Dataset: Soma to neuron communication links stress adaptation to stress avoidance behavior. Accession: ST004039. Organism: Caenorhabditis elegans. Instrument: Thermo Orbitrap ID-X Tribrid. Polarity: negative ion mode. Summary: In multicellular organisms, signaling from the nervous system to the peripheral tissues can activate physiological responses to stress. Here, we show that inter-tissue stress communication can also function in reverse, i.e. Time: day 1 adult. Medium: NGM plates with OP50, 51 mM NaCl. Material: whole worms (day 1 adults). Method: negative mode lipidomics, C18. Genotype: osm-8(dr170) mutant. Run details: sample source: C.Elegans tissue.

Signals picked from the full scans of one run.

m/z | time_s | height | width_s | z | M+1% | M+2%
607.2972 | 834 | 3.8e4 | 21 | - | - | -
474.2425 | 834 | 3.8e4 | 17 | - | - | -
432.9533 | 834 | 3.7e4 | 24 | - | - | -
1460.0703 | 835 | 2.3e5 | 9 | 1 | 75 | 46
1486.0859 | 835 | 2.3e5 | 8 | 1 | 110 | 62
545.4575 | 835 | 2.2e5 | 11 | 1 | 39 | -
457.2442 | 835 | 1.3e5 | 32 | - | - | -
503.2861 | 835 | 1.2e5 | 32 | - | - | -
413.1815 | 835 | 1.1e5 | 46 | - | - | -
461.2754 | 835 | 1.0e5 | 34 | - | - | -
314.0099 | 835 | 9.4e4 | 26 | - | - | -
371.2801 | 835 | 8.7e4 | 44 | - | - | -
383.2073 | 835 | 6.6e4 | 34 | - | - | -
395.3165 | 835 | 6.2e4 | 26 | - | - | -
1490.1143 | 835 | 5.9e4 | 6 | 1 | 67 | -
483.3325 | 835 | 5.2e4 | 75 | - | - | -
474.2860 | 835 | 5.2e4 | 56 | - | - | -
513.2704 | 835 | 5.2e4 | 116 | - | - | -
420.2318 | 835 | 4.9e4 | 58 | - | - | -
267.1602 | 835 | 4.7e4 | 24 | - | - | -
593.3181 | 835 | 4.6e4 | 18 | - | - | -
409.3322 | 835 | 4.5e4 | 87 | - | - | -
551.3074 | 835 | 4.4e4 | 15 | - | - | -
411.2385 | 835 | 4.3e4 | 41 | - | - | -
433.2806 | 835 | 4.3e4 | 26 | - | - | -
455.3012 | 835 | 4.3e4 | 30 | - | - | -
280.2363 | 835 | 4.1e4 | 46 | - | - | -
253.1808 | 835 | 3.9e4 | 29 | - | - | -
375.1658 | 837 | 2.6e5 | 947 | 1 | 26 | -
774.5666 | 837 | 2.5e5 | 9 | 1 | 65 | -
806.5909 | 837 | 2.1e5 | 11 | 1 | 38 | -
798.5638 | 837 | 2.0e5 | 11 | 1 | 51 | -
357.2280 | 837 | 1.1e5 | 44 | - | - | -
549.2918 | 837 | 6.9e4 | 49 | - | - | -
413.3270 | 837 | 6.7e4 | 37 | - | - | -
331.2127 | 837 | 6.4e4 | 38 | - | - | -
415.1607 | 837 | 6.2e4 | 65 | - | - | -
409.2958 | 837 | 5.9e4 | 17 | - | - | -
499.3275 | 837 | 5.9e4 | 15 | - | - | -
805.5345 | 837 | 5.7e4 | 9 | - | - | -
1482.0519 | 837 | 5.4e4 | 8 | 1 | 113 | -
543.2809 | 837 | 4.9e4 | 20 | - | - | -
416.0218 | 837 | 4.8e4 | 104 | - | - | -
476.2580 | 837 | 4.3e4 | 14 | - | - | -
603.3388 | 837 | 4.0e4 | 17 | - | - | -
305.1969 | 837 | 3.7e4 | 14 | - | - | -
747.5543 | 838 | 2.2e5 | 11 | 1 | 63 | -
798.5262 | 838 | 2.1e5 | 18 | - | - | -
906.5445 | 838 | 7.0e4 | 8 | - | - | -
485.2754 | 838 | 5.8e4 | 132 | - | - | -
561.2548 | 838 | 5.5e4 | 18 | - | - | -
448.2269 | 838 | 5.2e4 | 35 | - | - | -
405.2492 | 838 | 4.3e4 | 79 | - | - | -
302.1327 | 838 | 3.7e4 | 29 | - | - | -
700.5281 | 840 | 1.4e5 | 11 | 1 | 52 | -
790.4052 | 840 | 1.3e5 | 11 | 1 | 68 | -
803.6274 | 840 | 1.2e5 | 11 | 1 | 46 | -
362.1909 | 840 | 1.1e5 | 18 | - | - | -
914.6097 | 840 | 1.0e5 | 9 | 1 | 50 | -
271.2278 | 840 | 8.3e4 | 230 | - | - | -
729.4090 | 840 | 7.5e4 | 11 | - | - | -
849.5853 | 840 | 7.4e4 | 12 | - | - | -
353.3059 | 840 | 4.7e4 | 68 | - | - | -
485.3118 | 840 | 4.2e4 | 34 | - | - | -
473.3118 | 840 | 3.9e4 | 12 | - | - | -
565.2865 | 840 | 3.8e4 | 9 | - | - | -
467.3376 | 840 | 3.7e4 | 15 | - | - | -
801.5640 | 841 | 1.0e5 | 9 | - | - | -
273.9786 | 843 | 5.0e4 | 23 | - | - | -
397.2957 | 843 | 4.9e4 | 30 | - | - | -
603.3020 | 843 | 4.1e4 | 23 | - | - | -
402.2213 | 843 | 3.8e4 | 26 | - | - | -
812.5804 | 844 | 1.3e5 | 9 | 1 | 42 | -
559.2759 | 844 | 5.4e4 | 108 | - | - | -
549.2551 | 844 | 5.1e4 | 43 | - | - | -
274.1013 | 844 | 4.9e4 | 27 | - | - | -
847.5809 | 846 | 1.1e5 | 9 | 1 | 60 | -
787.5960 | 846 | 9.4e4 | 11 | - | - | -
1008.6119 | 846 | 7.5e4 | 11 | - | - | -
830.5912 | 846 | 7.2e4 | 11 | - | - | -
820.5626 | 846 | 7.1e4 | 8 | - | - | -
270.2519 | 846 | 4.4e4 | 35 | - | - | -
469.2441 | 846 | 4.2e4 | 14 | - | - | -
401.2907 | 846 | 4.0e4 | 26 | - | - | -
367.1760 | 846 | 3.9e4 | 17 | - | - | -
784.5856 | 847 | 6.0e4 | 15 | - | - | -
545.3328 | 847 | 4.6e4 | 14 | - | - | -
373.2593 | 847 | 4.1e4 | 11 | - | - | -
295.1550 | 847 | 4.1e4 | 32 | - | - | -
261.1707 | 849 | 4.6e4 | 105 | - | - | -
724.5283 | 851 | 2.6e5 | 9 | - | - | -
704.5232 | 851 | 1.2e5 | 12 | 1 | 36 | -
838.5566 | 851 | 9.6e4 | 6 | - | - | -
738.5443 | 851 | 7.6e4 | 15 | - | - | -
736.5281 | 851 | 7.0e4 | 12 | - | - | -
848.5415 | 854 | 1.1e5 | 8 | - | - | -
323.1499 | 854 | 4.3e4 | 14 | - | - | -
759.5536 | 855 | 1.8e5 | 8 | 1 | 53 | -
832.5470 | 855 | 1.8e5 | 9 | 1 | 49 | -
339.3266 | 855 | 3.7e4 | 9 | - | - | -
